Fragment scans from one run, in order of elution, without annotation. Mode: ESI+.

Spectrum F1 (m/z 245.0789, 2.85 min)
245.0822 999, 229.1333 304, 98.9931 162,
139.0079 162, 191.1862 157, 181.9518 152,
180.8806 147, 181.0137 147, 233.0790 143,
226.1819 138, 165.9951 124, 190.9086 119,
215.0206 119, 182.1668 105, 133.0928 81,
183.9973 62, 191.7965 52

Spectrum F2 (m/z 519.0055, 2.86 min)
498.4945 999, 507.4997 550, 507.9969 273,
516.4907 205, 442.4879 192, 498.9948 176,
509.9722 176, 209.9230 160, 502.3517 153,
378.9184 146, 432.8976 130, 492.9378 127,
500.4864 127, 279.0197 124, 213.1096 120,
301.0616 117, 510.0054 117, 198.8891 114,
498.6951 114, 212.0982 111, 247.9303 111,
256.9908 107, 148.8953 104, 205.1315 104,
235.1230 104, 301.1445 104, 346.8476 104,
380.9685 104

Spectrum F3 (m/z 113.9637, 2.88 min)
113.9632 999, 84.9171 120, 90.9489 52

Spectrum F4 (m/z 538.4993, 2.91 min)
507.4984 999, 498.4903 201, 395.4830 172,
508.0026 118, 437.2114 116, 399.0975 109,
453.8889 109, 442.0551 107, 519.0072 107,
327.1316 100, 318.3856 91, 223.0765 89,
519.5396 89, 442.3494 82, 485.0753 82,
378.8808 80, 149.0375 78, 250.9053 78,
364.9412 78, 498.6721 78, 181.0660 76,
295.9323 76, 365.0934 74, 300.0645 71,
362.9082 71, 422.9085 71, 154.9940 69,
498.0066 69

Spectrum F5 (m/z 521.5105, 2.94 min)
498.4924 999, 507.4996 383, 308.0353 216,
187.0107 207, 493.8248 172, 516.4292 172,
498.6901 167, 442.5007 154, 507.0096 154,
175.0323 150, 253.9781 150, 386.4678 150,
389.9883 150, 397.9012 150, 480.4756 150,
226.9585 145, 366.1186 145, 376.1483 145,
271.0643 141, 344.9294 136, 292.9703 132,
321.0205 128, 349.9795 128, 370.8387 128,
390.8424 128, 192.9125 123, 238.9530 123,
427.0685 123

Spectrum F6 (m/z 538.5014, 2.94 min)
498.4915 999, 507.4935 905, 413.1355 158,
445.1087 148, 469.1248 148, 516.5082 145,
517.9842 145, 411.4278 135, 498.9790 129,
528.5245 129, 168.0450 126, 150.9674 122,
236.9072 122, 508.0079 122, 464.3883 113,
97.0697 110, 197.0372 110, 342.9178 106,
386.0211 106, 453.9591 106, 508.4945 106,
195.0332 103, 212.9226 103, 286.8722 103,
468.9218 103, 237.9712 100, 185.9583 97,
262.9393 97

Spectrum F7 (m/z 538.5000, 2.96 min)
507.4977 999, 498.4848 243, 499.0086 218,
186.9956 156, 318.9333 125, 502.2531 125,
498.6868 121, 352.8417 118, 386.1042 118,
482.0459 118, 172.8875 112, 165.0975 109,
499.5193 109, 386.4751 106, 387.8284 106,
95.0084 103, 370.9702 100, 433.9313 100,
489.4843 100, 330.6601 96, 453.9535 93,
466.9467 93, 517.9666 93, 523.9517 90,
296.8853 87, 342.8321 87, 453.5364 87,
528.5097 87

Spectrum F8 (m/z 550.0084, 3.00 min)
526.9995 999, 507.4967 350, 498.4883 289,
527.5043 259, 115.9561 215, 527.9800 200,
526.5052 148, 518.5065 132, 519.0112 132,
529.2168 122, 250.9250 117, 454.9349 117,
542.0055 111, 421.9799 100, 507.9982 100,
227.1247 98, 177.1059 93, 356.8826 93,
279.9243 89, 470.9827 89, 267.0133 85,
346.9329 85, 527.1254 82, 134.9896 80,
293.1453 78, 334.9005 78, 499.0018 78,
305.1348 76

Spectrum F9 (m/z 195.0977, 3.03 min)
195.1006 999, 170.9670 285, 95.0887 279,
156.9467 279, 137.0959 251, 84.9384 224,
104.0308 211, 135.1189 211, 177.1102 211,
153.0230 183, 154.9883 183, 172.0009 183,
137.0186 177, 111.0444 170

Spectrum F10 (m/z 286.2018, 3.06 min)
286.2036 999, 85.0290 443, 241.1026 113,
248.9177 105, 244.9794 103, 190.9554 100,
179.0053 97, 95.0839 87, 139.1133 87,
107.0719 79, 245.0506 74, 110.9967 71,
260.7532 69, 113.0617 66, 196.9171 63,
242.9933 45, 284.2665 42, 211.0944 37

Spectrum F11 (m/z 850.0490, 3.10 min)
808.0027 999, 808.9984 184, 850.0390 107,
299.9318 90, 675.9789 79, 543.9660 66,
230.9290 57, 431.9511 53, 719.8020 49,
317.9343 47, 265.9052 46, 111.9755 45,
207.9540 44, 754.6566 44, 194.0950 41,
635.9666 40

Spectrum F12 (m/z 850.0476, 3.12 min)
808.0061 999, 850.0432 193, 808.9973 174,
245.9375 96, 175.9841 84, 675.9959 77,
743.3380 63, 807.7818 54, 122.9940 49,
299.9443 49, 197.1885 45, 244.8092 43,
337.9425 43, 453.9538 43, 340.1625 42,
556.2585 42, 605.5284 42, 790.9955 42,
237.9431 41, 247.8544 41, 248.9173 41,
267.0128 41, 523.9599 41

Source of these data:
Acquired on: maXis 4G
Study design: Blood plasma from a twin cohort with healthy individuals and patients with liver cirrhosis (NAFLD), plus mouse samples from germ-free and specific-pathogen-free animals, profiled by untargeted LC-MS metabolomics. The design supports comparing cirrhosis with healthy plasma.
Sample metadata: run type: blank
Study: Nobel twin study blood plasma
Keywords: blood, serum, twins, NAFLD, Cirrhosis
